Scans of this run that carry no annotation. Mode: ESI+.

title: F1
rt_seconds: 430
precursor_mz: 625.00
mz: [112.112,133.088,149.024,207.066,265.108,268.207,277.156,284.237,286.253,298.254,311.147,347.307,511.158,512.161,559.251,573.231,574.235,623.396]
rel: [87.3,22.6,60.1,74.9,100.0,19.2,24.3,29.3,61.4,33.5,28.0,36.5,86.5,20.1,24.9,73.5,18.8,18.9]

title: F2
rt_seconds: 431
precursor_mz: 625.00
mz: [112.113,149.024,207.066,265.108,272.238,284.237,286.254,296.332,298.253,311.148,347.306,511.158,519.185,519.312,559.252,560.254,573.232,623.399]
rel: [95.5,66.7,83.1,99.3,22.1,32.7,71.5,42.3,39.5,44.5,76.3,72.8,23.8,21.8,100.0,37.0,83.2,22.3]

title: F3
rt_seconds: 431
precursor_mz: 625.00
mz: [112.112,135.081,149.024,165.139,207.066,265.108,284.238,286.254,296.332,298.253,299.129,311.147,347.306,348.309,511.158,559.252,560.255,573.232]
rel: [41.5,10.5,28.5,13.6,33.8,37.9,14.3,35.5,30.2,17.8,10.2,20.9,52.5,12.0,22.0,100.0,33.0,26.0]

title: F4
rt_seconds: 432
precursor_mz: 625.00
mz: [112.112,149.024,165.139,207.066,214.253,265.108,284.238,286.253,296.332,298.254,299.130,311.147,347.306,348.310,511.158,559.252,560.256,573.232]
rel: [29.1,20.6,10.3,24.8,11.0,23.8,10.7,26.8,21.5,12.8,9.5,12.9,41.6,10.0,12.1,100.0,30.3,8.7]

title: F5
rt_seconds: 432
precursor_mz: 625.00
mz: [112.113,149.024,165.139,207.066,214.253,265.108,284.238,286.253,296.332,298.254,299.129,311.147,347.306,348.309,511.159,519.314,559.252,560.256]
rel: [29.7,25.9,10.7,25.9,20.7,23.4,10.2,29.9,15.6,13.9,9.3,8.7,44.1,9.1,15.0,9.7,100.0,29.2]

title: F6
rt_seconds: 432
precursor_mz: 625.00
mz: [112.113,149.024,165.139,207.066,214.254,265.108,284.238,286.254,296.332,298.253,333.169,347.306,473.147,511.158,519.185,519.314,559.253,560.256]
rel: [43.7,35.4,11.4,37.0,40.8,33.5,15.1,45.4,12.4,23.7,12.6,45.5,17.1,25.5,13.4,12.8,100.0,31.3]

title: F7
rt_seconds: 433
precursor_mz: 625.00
mz: [112.112,133.089,149.024,207.066,214.254,265.108,284.237,286.254,298.253,333.168,347.306,460.390,473.145,511.159,519.184,519.314,559.252,560.254]
rel: [84.9,23.9,67.3,68.9,76.9,62.3,29.2,90.4,52.9,53.9,50.6,39.7,27.9,61.3,30.6,26.7,100.0,32.6]

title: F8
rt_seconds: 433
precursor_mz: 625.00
mz: [112.112,149.024,207.066,214.253,265.108,274.253,284.237,286.253,298.253,333.168,347.307,460.390,491.238,511.158,513.268,519.185,519.314,559.252]
rel: [86.7,70.2,70.6,59.3,55.0,22.4,30.9,100.0,60.2,94.0,25.6,64.5,91.0,68.2,23.9,28.4,29.4,42.9]

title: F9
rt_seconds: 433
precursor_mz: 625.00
mz: [112.112,149.024,207.066,209.117,214.254,237.112,265.108,286.253,298.253,333.168,423.362,441.373,442.376,460.389,491.237,492.240,511.157,599.393]
rel: [22.0,13.2,14.5,9.1,10.7,20.9,10.8,23.1,14.7,26.8,24.5,31.0,9.5,16.2,100.0,24.6,11.4,14.9]

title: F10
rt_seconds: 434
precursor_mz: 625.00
mz: [112.113,159.077,209.118,237.113,286.254,293.176,298.253,333.168,423.362,424.366,435.174,441.373,442.377,491.237,492.241,599.394,600.397,617.404]
rel: [7.9,7.8,9.0,22.9,8.4,7.1,5.0,8.5,27.3,8.3,5.6,34.9,11.3,100.0,24.8,15.7,6.2,6.1]

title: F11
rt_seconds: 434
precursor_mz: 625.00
mz: [112.113,159.077,181.055,209.118,237.113,293.176,333.168,423.362,424.366,435.174,441.373,442.376,491.237,492.240,493.242,599.395,600.398,617.404]
rel: [5.0,9.4,5.3,11.5,28.1,8.3,4.9,25.2,7.7,6.3,32.0,10.3,100.0,26.9,4.6,14.5,5.5,6.0]

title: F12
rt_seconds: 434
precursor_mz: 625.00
mz: [112.112,159.077,181.055,209.118,237.113,238.116,293.175,333.168,423.362,424.366,435.174,441.373,442.376,491.237,492.241,599.395,600.398,617.404]
rel: [4.2,11.5,6.6,14.1,35.1,5.1,10.7,4.3,24.8,7.6,7.4,32.0,9.9,100.0,23.2,14.6,5.4,5.7]

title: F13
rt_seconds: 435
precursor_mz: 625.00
mz: [112.112,159.077,181.055,209.118,237.113,238.116,293.176,333.168,423.363,424.366,435.175,441.373,442.377,491.237,492.241,599.395,600.399,617.405]
rel: [3.4,9.9,5.3,11.7,29.3,4.2,9.3,3.3,19.3,6.0,6.0,24.8,7.9,100.0,23.5,11.5,4.4,4.6]

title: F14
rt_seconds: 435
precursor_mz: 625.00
mz: [112.113,159.077,181.055,209.118,237.113,238.116,293.175,423.363,424.366,435.175,441.373,442.377,491.237,492.241,493.245,599.395,600.398,617.404]
rel: [3.2,8.0,4.3,9.1,23.8,3.2,7.6,16.3,5.0,4.8,21.1,6.4,100.0,21.1,3.2,9.4,3.6,4.0]

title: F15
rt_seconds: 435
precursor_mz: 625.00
mz: [112.113,159.077,181.056,209.118,237.113,293.176,423.363,424.366,435.175,441.373,442.377,491.237,492.240,493.243,599.395,600.398,603.279,617.405]
rel: [3.8,6.4,3.5,7.4,19.0,6.2,16.0,4.9,4.4,20.3,6.3,100.0,23.0,3.6,9.4,3.6,6.0,3.9]

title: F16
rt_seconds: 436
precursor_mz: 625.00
mz: [112.113,159.077,209.118,237.113,286.254,293.175,423.363,424.366,435.174,441.373,442.377,491.237,492.241,599.395,600.399,603.279,604.283,617.405]
rel: [7.2,7.5,8.3,22.2,6.7,7.4,22.7,6.9,5.3,29.4,8.8,100.0,24.2,13.5,5.4,21.2,6.7,5.7]

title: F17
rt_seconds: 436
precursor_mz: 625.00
mz: [112.112,149.024,159.077,207.066,209.119,237.113,286.254,298.253,423.363,431.263,441.373,442.378,491.237,492.241,505.335,599.395,603.278,604.282]
rel: [13.9,7.0,7.2,7.8,8.0,19.1,13.0,7.5,23.6,14.6,30.2,9.8,100.0,23.3,8.7,14.3,47.1,15.0]

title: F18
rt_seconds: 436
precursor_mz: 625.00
mz: [112.113,149.024,207.066,237.113,265.108,286.253,298.253,423.362,431.263,441.373,491.237,492.241,495.127,505.335,511.158,599.394,603.278,604.283]
rel: [35.5,25.3,24.5,18.8,16.6,32.3,20.9,25.8,47.3,33.2,100.0,23.0,16.5,25.1,30.5,15.5,93.8,29.2]

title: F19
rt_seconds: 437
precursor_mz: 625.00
mz: [112.113,149.024,207.066,265.108,284.237,286.254,298.254,431.262,432.265,441.373,491.238,495.127,496.130,505.335,511.158,519.313,603.279,604.282]
rel: [60.8,45.2,43.9,29.6,18.2,54.2,38.1,100.0,22.0,20.2,60.0,84.2,18.5,49.6,67.5,22.3,88.1,26.0]

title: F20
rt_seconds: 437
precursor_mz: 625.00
mz: [112.113,149.024,180.139,207.066,265.108,286.254,298.254,431.262,432.265,491.240,495.127,496.131,505.335,511.158,512.162,519.315,569.204,603.280]
rel: [34.2,28.9,9.5,24.8,16.1,33.1,23.2,69.6,13.8,12.6,100.0,24.4,35.6,40.8,9.0,13.4,9.1,22.1]

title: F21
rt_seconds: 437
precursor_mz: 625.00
mz: [112.113,149.024,152.144,180.139,207.066,265.108,286.253,298.253,431.262,432.265,432.348,495.127,496.130,505.335,506.339,511.158,519.314,569.207]
rel: [22.9,20.2,7.1,11.2,15.8,10.5,22.6,17.8,54.2,11.6,6.4,100.0,23.8,29.2,7.3,24.1,8.3,7.1]

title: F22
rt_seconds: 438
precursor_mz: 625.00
mz: [112.112,149.024,152.144,180.139,207.066,265.109,286.254,298.253,431.262,432.266,475.288,495.127,496.130,505.335,506.339,511.158,519.316,569.206]
rel: [19.6,16.7,7.5,11.5,12.8,8.4,19.5,15.4,51.8,11.1,5.9,100.0,23.3,30.9,8.0,19.2,7.1,7.5]

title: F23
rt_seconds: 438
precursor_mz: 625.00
mz: [112.113,149.024,180.139,207.066,253.265,265.108,286.254,298.253,402.225,431.262,432.266,475.288,495.127,496.131,505.335,506.338,511.158,569.204]
rel: [23.9,18.3,12.5,14.5,8.3,11.2,23.7,17.3,11.6,68.2,14.1,8.2,100.0,22.4,44.0,10.5,17.9,10.2]

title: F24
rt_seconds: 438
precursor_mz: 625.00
mz: [112.113,149.024,207.066,253.265,265.109,286.254,298.254,362.234,402.226,431.262,432.265,475.288,495.127,496.131,505.336,506.338,511.158,569.205]
rel: [33.8,20.9,19.0,16.2,16.0,32.1,22.3,11.7,35.4,100.0,21.3,12.9,88.3,20.4,75.0,18.2,20.5,17.5]

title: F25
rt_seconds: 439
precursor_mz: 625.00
mz: [112.112,149.024,207.066,236.165,253.264,265.109,286.254,298.253,362.233,402.225,431.262,432.265,475.288,495.127,505.335,506.338,511.158,569.206]
rel: [30.6,16.8,17.3,14.0,17.8,14.6,30.7,19.0,18.3,53.3,100.0,19.7,13.9,41.5,78.9,18.8,14.6,18.6]

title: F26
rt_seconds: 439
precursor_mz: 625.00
mz: [112.113,149.024,207.067,236.165,253.265,265.109,286.254,298.254,362.233,401.317,402.226,403.230,431.262,432.266,475.288,505.335,506.340,569.207]
rel: [30.8,15.3,16.3,15.6,15.4,15.2,28.2,17.9,19.4,17.3,57.9,15.0,100.0,21.0,16.1,88.2,22.4,21.5]

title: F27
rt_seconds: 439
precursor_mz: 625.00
mz: [112.112,149.024,207.066,265.108,272.258,286.254,287.212,298.253,362.233,401.316,402.226,424.173,431.262,432.265,475.288,505.335,506.339,569.207]
rel: [26.7,14.5,16.0,15.7,12.3,27.3,13.1,16.7,15.5,18.8,48.5,20.8,97.2,19.9,18.0,100.0,25.4,25.2]

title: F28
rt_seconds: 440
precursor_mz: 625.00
mz: [112.112,121.029,149.024,207.066,265.108,272.258,286.253,287.212,298.253,401.316,402.225,424.173,431.262,432.265,475.287,505.335,506.338,569.206]
rel: [22.3,13.0,13.0,15.2,15.0,22.7,23.2,17.1,15.6,14.5,26.2,23.0,80.3,17.3,16.3,100.0,24.7,29.5]

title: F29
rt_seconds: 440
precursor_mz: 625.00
mz: [112.113,149.024,207.066,265.108,272.258,286.253,287.212,298.253,402.224,424.174,431.262,432.266,475.288,505.335,506.339,511.158,519.314,569.205]
rel: [17.1,13.3,14.8,14.7,25.0,18.2,15.0,13.7,14.4,17.0,63.3,13.8,16.0,100.0,23.7,10.7,10.6,31.3]

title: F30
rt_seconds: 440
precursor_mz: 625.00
mz: [112.113,149.024,207.066,265.108,272.258,286.253,298.253,402.225,431.262,432.265,447.212,475.287,505.335,506.339,511.157,519.314,560.248,569.203]
rel: [15.0,14.7,15.4,15.8,21.8,15.0,12.1,10.6,50.4,11.0,10.4,15.2,100.0,25.3,14.0,11.0,10.3,30.6]

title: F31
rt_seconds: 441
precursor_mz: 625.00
mz: [112.112,149.024,189.055,207.066,265.109,272.259,286.254,297.040,298.254,355.082,402.226,431.262,475.289,505.335,506.339,511.158,519.315,569.205]
rel: [12.2,21.1,11.2,21.2,18.2,15.3,13.3,10.9,10.8,12.9,10.8,36.7,14.1,100.0,24.2,34.0,11.2,26.2]

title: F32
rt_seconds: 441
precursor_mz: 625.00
mz: [112.113,149.024,189.055,207.066,265.108,286.254,297.040,355.082,413.124,431.262,471.165,475.288,505.335,506.338,511.158,512.161,519.314,569.203]
rel: [10.7,36.9,28.2,35.6,27.4,12.0,27.7,34.0,14.2,28.0,24.2,12.8,100.0,24.1,84.0,21.3,11.3,21.8]

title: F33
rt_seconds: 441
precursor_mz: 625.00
mz: [149.024,189.055,207.066,247.097,265.108,297.040,355.082,356.085,413.123,431.262,471.165,472.169,505.335,506.338,511.158,512.161,519.315,569.202]
rel: [42.0,35.0,39.2,10.1,27.8,35.4,43.8,8.4,17.5,13.7,31.8,8.6,64.1,15.7,100.0,26.0,7.8,12.0]

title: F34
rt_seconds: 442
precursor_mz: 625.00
mz: [149.024,189.055,207.066,247.097,265.108,297.040,298.043,355.081,356.085,413.123,431.261,471.165,472.169,505.335,506.339,511.158,512.161,569.201]
rel: [40.5,38.0,39.8,10.8,27.3,38.0,6.3,47.7,9.2,19.4,7.6,36.5,9.4,49.1,12.3,100.0,27.9,8.0]

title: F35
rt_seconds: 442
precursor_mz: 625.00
mz: [149.024,189.055,207.066,247.097,265.108,297.040,298.043,355.082,356.085,413.123,471.165,472.169,505.335,506.339,511.158,512.161,519.314,569.200]
rel: [42.8,39.1,40.4,11.3,27.4,39.0,6.4,49.3,9.7,19.2,36.0,9.2,49.0,12.0,100.0,27.9,6.3,6.7]

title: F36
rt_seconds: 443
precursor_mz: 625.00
mz: [149.024,189.055,207.066,247.097,265.108,297.040,355.082,356.085,413.124,471.166,472.169,505.335,506.339,511.158,512.161,519.314,549.361,569.200]
rel: [39.8,36.2,38.0,10.7,26.3,35.8,45.7,8.6,18.4,34.1,8.5,56.2,13.4,100.0,27.6,7.3,6.4,6.4]

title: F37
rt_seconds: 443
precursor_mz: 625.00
mz: [149.024,189.055,207.066,247.097,265.108,297.040,355.081,356.085,413.123,471.165,472.169,505.335,506.339,511.158,512.161,519.314,549.361,569.199]
rel: [37.6,32.1,36.0,9.4,26.4,31.8,40.1,7.3,16.6,30.5,7.7,71.7,17.1,100.0,26.2,10.1,9.5,7.9]

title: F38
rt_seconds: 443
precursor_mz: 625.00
mz: [112.112,149.024,189.055,207.066,265.108,286.253,297.040,355.082,413.123,471.165,505.335,506.339,511.158,512.162,519.314,549.361,569.200,593.387]
rel: [11.2,37.4,27.5,33.8,26.1,10.1,27.4,34.4,15.0,25.0,100.0,25.1,95.7,24.3,14.0,15.5,11.1,13.5]

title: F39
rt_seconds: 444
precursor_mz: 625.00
mz: [112.113,149.024,189.055,207.066,265.108,297.040,355.082,413.124,471.166,505.335,506.338,511.158,512.162,519.314,549.361,563.341,569.200,593.387]
rel: [12.2,35.7,24.2,33.1,23.2,23.8,29.9,14.2,21.0,100.0,24.2,84.1,21.4,15.0,15.8,12.5,12.7,16.1]

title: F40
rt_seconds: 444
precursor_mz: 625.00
mz: [149.023,189.055,207.065,247.097,265.108,297.039,355.081,413.123,471.165,505.334,506.338,511.157,512.161,519.314,549.360,563.340,569.200,593.387]
rel: [40.0,31.8,34.3,9.0,23.1,33.6,40.8,17.1,24.7,50.6,12.7,100.0,25.5,8.1,10.1,8.1,8.0,11.1]

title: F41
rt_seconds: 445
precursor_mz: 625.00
mz: [149.024,189.055,207.066,247.097,265.108,297.040,355.081,356.085,413.123,453.115,471.165,472.169,505.335,506.338,511.158,512.161,549.360,593.386]
rel: [39.0,33.9,35.2,9.6,22.0,34.9,44.0,8.5,18.5,7.2,29.1,7.5,32.3,8.0,100.0,28.3,7.0,8.7]

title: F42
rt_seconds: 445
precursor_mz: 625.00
mz: [149.024,189.055,207.065,247.097,265.108,297.039,355.081,356.085,413.123,453.115,471.165,472.169,505.335,506.338,511.158,512.161,549.360,593.387]
rel: [39.1,34.3,35.3,9.7,21.8,35.3,46.0,8.9,19.6,6.8,29.6,7.5,23.7,5.9,100.0,28.6,5.9,7.7]

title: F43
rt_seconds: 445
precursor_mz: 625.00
mz: [149.024,189.055,207.066,247.097,265.108,297.040,355.081,356.085,413.123,453.115,471.165,472.169,505.335,511.157,512.160,549.360,593.387,613.225]
rel: [33.4,29.1,30.5,8.4,18.3,30.0,40.0,7.5,16.9,5.8,26.0,6.7,18.0,100.0,21.8,5.1,7.2,5.0]

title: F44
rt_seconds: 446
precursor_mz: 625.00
mz: [149.024,189.055,207.066,247.097,265.108,297.040,355.081,356.085,413.123,471.165,472.169,505.335,511.158,512.161,549.361,563.340,593.387,613.225]
rel: [37.5,31.9,34.7,9.3,20.8,33.3,43.7,8.2,19.3,29.5,7.3,20.3,100.0,28.1,6.6,6.8,9.8,6.9]

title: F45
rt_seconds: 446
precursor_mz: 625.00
mz: [112.112,149.023,189.055,207.065,247.097,265.107,297.039,355.081,356.085,413.123,471.165,505.334,511.157,512.161,549.361,563.340,593.386,613.225]
rel: [6.8,36.0,27.6,31.7,8.2,19.9,28.3,37.4,7.0,16.7,25.4,22.4,100.0,26.0,8.1,8.9,13.2,7.2]

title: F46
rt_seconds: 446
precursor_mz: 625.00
mz: [112.113,149.024,189.055,207.066,265.108,297.040,333.168,355.081,413.123,471.165,505.334,511.157,512.161,519.314,549.360,563.257,563.340,593.387]
rel: [9.4,36.9,23.7,32.4,21.3,24.7,12.2,32.3,15.8,21.3,27.1,100.0,24.9,8.9,11.2,10.8,13.1,18.4]

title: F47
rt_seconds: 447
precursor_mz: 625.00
mz: [149.024,189.055,207.066,209.118,265.108,297.039,333.167,355.081,413.123,471.165,505.335,511.157,512.160,549.360,563.257,563.340,593.387,607.366]
rel: [42.6,22.4,37.8,21.3,24.3,22.3,29.8,30.6,15.9,17.6,31.4,100.0,25.0,14.3,17.7,17.7,25.1,12.9]

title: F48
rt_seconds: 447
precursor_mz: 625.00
mz: [149.024,189.055,207.066,209.118,265.108,297.040,333.168,355.082,413.124,471.165,505.335,511.158,512.161,549.360,563.257,563.340,593.387,607.366]
rel: [44.6,22.6,37.5,24.3,23.8,22.7,38.3,30.9,16.4,17.3,26.3,100.0,24.5,13.3,14.1,17.7,24.4,14.1]

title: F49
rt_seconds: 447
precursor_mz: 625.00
mz: [112.112,149.024,189.055,207.066,209.117,265.108,297.040,333.167,355.081,413.123,471.165,505.334,511.157,512.161,563.340,593.387,607.366,613.225]
rel: [11.1,44.7,25.7,35.9,21.3,23.5,25.9,30.2,35.4,18.7,20.2,20.1,100.0,25.0,15.7,21.9,12.8,14.9]

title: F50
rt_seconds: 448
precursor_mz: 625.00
mz: [112.113,149.024,189.055,207.066,209.118,265.108,297.040,333.167,355.082,413.123,471.165,505.335,511.158,512.161,563.341,593.387,607.367,613.226]
rel: [10.7,46.0,28.3,37.7,14.5,23.6,28.0,19.3,41.7,21.1,24.9,16.1,100.0,25.3,14.4,19.3,12.7,18.3]

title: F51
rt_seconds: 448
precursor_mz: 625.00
mz: [112.112,149.024,189.055,207.066,208.170,265.108,297.040,333.168,355.081,413.123,471.165,505.335,511.157,512.161,563.340,593.387,607.366,613.226]
rel: [11.1,47.6,30.6,38.3,10.1,24.3,31.0,11.1,43.6,22.6,28.8,13.9,100.0,24.4,14.2,17.5,13.5,23.4]

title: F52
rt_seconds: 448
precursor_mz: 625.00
mz: [112.112,149.024,189.055,207.066,208.170,265.108,297.040,355.082,413.124,443.234,471.165,505.335,511.158,512.161,563.340,593.387,607.366,613.226]
rel: [13.0,48.7,30.9,40.1,16.2,25.7,29.6,45.2,23.9,14.7,29.7,14.6,100.0,24.0,16.3,21.1,16.7,32.6]

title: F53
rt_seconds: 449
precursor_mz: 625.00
mz: [112.112,149.024,189.055,207.066,208.170,265.108,297.040,355.082,413.124,443.233,471.165,505.335,511.158,512.161,563.340,593.387,607.367,613.226]
rel: [16.9,52.8,30.9,43.0,20.5,30.5,28.4,43.9,24.3,24.2,29.7,16.6,100.0,24.0,21.7,27.7,23.3,51.8]

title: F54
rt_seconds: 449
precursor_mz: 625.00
mz: [112.112,149.024,189.055,207.066,208.170,265.108,297.040,300.269,355.082,443.233,471.165,505.334,511.158,563.340,593.387,607.366,613.225,614.230]
rel: [28.3,62.2,29.9,52.7,24.1,39.8,24.4,23.6,41.2,30.3,28.3,24.1,95.7,34.4,43.9,39.6,100.0,31.2]

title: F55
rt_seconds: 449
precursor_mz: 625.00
mz: [112.113,149.023,189.056,207.066,265.107,286.253,298.254,300.269,355.082,443.234,471.166,505.334,511.157,563.340,593.386,607.366,613.226,614.230]
rel: [24.2,40.6,15.7,36.6,28.2,19.1,18.5,22.7,18.3,15.7,14.0,17.1,41.4,27.3,36.3,33.9,100.0,30.7]

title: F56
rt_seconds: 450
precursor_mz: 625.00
mz: [112.112,135.081,149.024,207.066,265.108,286.253,288.269,298.253,300.268,505.334,511.157,549.360,563.339,593.386,607.367,609.157,613.225,614.229]
rel: [23.0,10.0,32.4,33.6,27.6,18.2,12.2,16.6,21.9,15.7,16.9,10.2,24.7,35.0,34.1,13.1,100.0,30.6]

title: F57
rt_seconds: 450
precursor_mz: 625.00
mz: [112.112,135.081,149.024,207.066,265.108,286.253,288.269,298.253,300.269,505.334,563.340,593.386,594.390,607.365,608.370,609.158,613.225,614.228]
rel: [27.9,19.2,34.5,36.2,31.3,20.9,13.8,20.0,27.5,15.6,25.0,37.1,10.7,39.7,11.9,16.0,100.0,28.6]

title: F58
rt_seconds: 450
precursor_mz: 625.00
mz: [112.113,135.081,149.024,207.066,265.108,286.253,288.270,298.253,300.269,328.153,505.334,563.340,593.386,607.367,608.370,609.159,613.226,614.230]
rel: [39.0,45.8,39.2,45.1,42.1,29.9,17.3,26.3,36.9,32.5,20.4,29.8,46.9,52.1,15.8,16.8,100.0,29.3]

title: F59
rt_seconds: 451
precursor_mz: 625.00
mz: [107.050,112.112,135.081,149.024,207.066,265.108,286.254,288.269,298.253,300.269,303.281,328.152,505.334,563.340,593.386,607.366,613.226,614.230]
rel: [24.6,53.4,88.3,43.3,55.5,46.4,37.1,20.8,34.2,47.1,24.2,81.2,26.6,34.2,57.7,65.2,100.0,29.1]

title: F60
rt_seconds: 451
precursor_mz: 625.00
mz: [107.049,112.112,135.081,139.123,149.023,207.066,265.107,286.253,298.253,300.268,303.280,328.152,505.334,563.340,593.385,607.366,613.225,614.229]
rel: [27.5,46.1,100.0,26.0,36.4,45.0,34.5,32.6,29.4,41.4,39.8,96.0,23.1,25.0,46.9,55.1,79.2,22.9]

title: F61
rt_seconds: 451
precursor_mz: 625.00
mz: [107.050,112.112,135.081,139.123,149.024,207.066,265.107,286.254,298.254,300.269,303.280,328.152,563.340,591.254,593.386,607.366,613.226,614.229]
rel: [25.1,48.0,100.0,40.3,35.2,41.6,28.3,32.1,29.5,42.7,65.0,92.3,22.5,65.2,40.4,48.6,89.9,25.7]

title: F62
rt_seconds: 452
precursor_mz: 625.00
mz: [112.112,135.081,139.123,149.024,207.066,221.201,265.108,286.253,298.253,300.269,303.280,328.152,435.271,591.252,592.256,593.386,607.366,613.226]
rel: [23.0,39.3,27.9,18.0,19.4,17.2,13.7,16.6,14.5,23.2,47.3,34.6,15.1,100.0,30.0,20.1,22.1,47.1]

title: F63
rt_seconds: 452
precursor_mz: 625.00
mz: [112.112,135.081,139.123,149.023,207.066,221.201,237.112,286.254,298.253,300.269,303.280,328.152,435.273,591.252,592.256,593.386,607.365,613.226]
rel: [12.1,13.0,17.2,9.2,10.0,9.9,12.4,8.4,8.7,14.3,28.0,9.3,7.7,100.0,29.4,9.4,11.3,26.1]

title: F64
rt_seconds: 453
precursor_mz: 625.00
mz: [112.112,135.081,139.123,149.023,207.065,221.202,237.113,286.253,293.175,298.253,300.269,303.280,591.252,592.256,593.384,607.225,607.364,613.225]
rel: [10.2,6.1,10.7,7.0,7.7,6.0,11.3,6.7,6.5,6.5,11.5,18.2,100.0,28.9,6.7,7.1,7.3,18.1]

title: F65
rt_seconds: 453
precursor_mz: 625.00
mz: [112.112,139.123,149.024,207.066,237.113,265.108,286.253,293.176,298.254,300.269,303.280,497.273,591.252,592.256,607.226,607.365,609.157,613.225]
rel: [10.0,6.8,7.4,8.5,11.9,6.5,7.0,7.1,6.6,12.7,12.3,7.3,100.0,28.5,6.6,6.7,6.9,16.9]

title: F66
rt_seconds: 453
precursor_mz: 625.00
mz: [112.112,149.024,207.066,237.113,265.107,286.253,298.253,300.269,303.280,413.124,475.243,497.273,591.253,592.256,593.385,607.365,609.158,613.226]
rel: [16.8,12.7,13.9,13.3,8.7,10.0,10.0,21.1,9.6,12.6,11.7,8.7,100.0,28.7,8.4,8.5,15.9,23.0]

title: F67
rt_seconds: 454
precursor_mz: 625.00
mz: [112.112,149.024,159.077,207.066,265.108,286.253,288.268,298.253,300.269,312.269,333.105,339.122,413.123,475.242,591.254,592.256,609.157,613.225]
rel: [31.0,25.6,15.4,31.5,17.2,19.6,21.5,19.0,40.7,16.6,15.7,21.7,30.1,59.5,100.0,26.8,35.9,41.7]

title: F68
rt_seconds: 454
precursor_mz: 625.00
mz: [112.112,149.024,159.077,207.066,221.119,265.108,286.253,288.269,298.253,300.269,333.106,339.121,413.124,475.242,476.246,591.255,609.158,613.226]
rel: [27.5,22.7,25.0,25.3,20.5,16.7,15.4,27.6,16.9,35.6,17.5,22.2,23.2,100.0,23.8,33.9,29.8,36.2]

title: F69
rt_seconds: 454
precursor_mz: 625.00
mz: [112.113,149.023,159.077,207.066,221.118,265.108,286.253,288.269,298.254,300.268,333.105,339.122,413.123,435.254,475.242,476.245,609.158,613.225]
rel: [18.0,14.8,24.6,18.1,19.6,11.5,11.4,20.8,11.7,25.0,10.5,16.6,15.8,11.4,100.0,24.6,19.5,24.9]

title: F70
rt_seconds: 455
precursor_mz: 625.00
mz: [112.113,149.024,159.077,207.066,221.118,265.108,286.254,288.269,298.254,300.269,333.105,339.122,413.123,435.256,475.242,476.246,609.159,613.226]
rel: [17.8,13.1,21.6,16.7,20.2,11.1,10.1,17.4,10.9,22.9,8.7,13.4,13.7,11.9,100.0,24.7,19.9,21.2]

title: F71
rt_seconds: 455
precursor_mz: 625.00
mz: [112.112,149.023,159.077,207.066,221.118,265.108,286.254,288.269,298.253,300.269,312.269,339.121,413.123,435.261,475.242,476.245,609.158,613.226]
rel: [22.3,16.4,20.9,19.5,17.8,14.1,12.1,17.3,14.3,31.3,12.2,13.7,18.3,15.1,100.0,23.7,27.6,20.9]

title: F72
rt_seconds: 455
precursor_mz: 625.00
mz: [112.112,149.024,159.077,207.066,221.118,265.108,286.253,288.269,298.254,300.269,312.269,323.183,413.123,435.264,475.242,476.245,609.158,613.225]
rel: [36.7,27.7,17.7,32.0,20.7,25.1,19.3,22.6,21.4,54.8,24.8,31.2,30.1,16.9,100.0,23.5,51.4,20.3]

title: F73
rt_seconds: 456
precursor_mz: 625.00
mz: [112.113,149.023,207.066,236.144,265.108,286.253,288.269,298.253,300.269,301.272,306.291,312.269,323.183,413.123,475.242,569.197,609.158,610.162]
rel: [57.8,38.2,47.6,20.0,35.2,29.6,30.8,29.1,100.0,20.5,28.0,44.7,70.9,43.5,72.1,19.2,78.9,20.7]

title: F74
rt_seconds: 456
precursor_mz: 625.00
mz: [112.113,149.023,207.066,229.048,265.108,286.253,288.269,298.253,300.269,301.272,302.283,306.291,312.269,323.183,413.123,475.243,609.158,610.161]
rel: [49.4,32.5,39.1,16.3,31.2,25.2,25.7,27.0,100.0,19.2,20.2,18.4,41.6,73.2,37.2,24.2,68.7,17.7]

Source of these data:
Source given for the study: cover crops
Preparation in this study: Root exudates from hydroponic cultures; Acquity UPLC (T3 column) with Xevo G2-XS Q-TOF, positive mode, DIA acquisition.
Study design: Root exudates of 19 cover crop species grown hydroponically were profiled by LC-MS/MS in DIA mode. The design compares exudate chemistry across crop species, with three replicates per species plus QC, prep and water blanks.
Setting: hydroponic
Material: root exudate
Method: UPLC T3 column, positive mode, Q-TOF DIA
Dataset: CoverCrop RootExudates LCMS/MS DIA
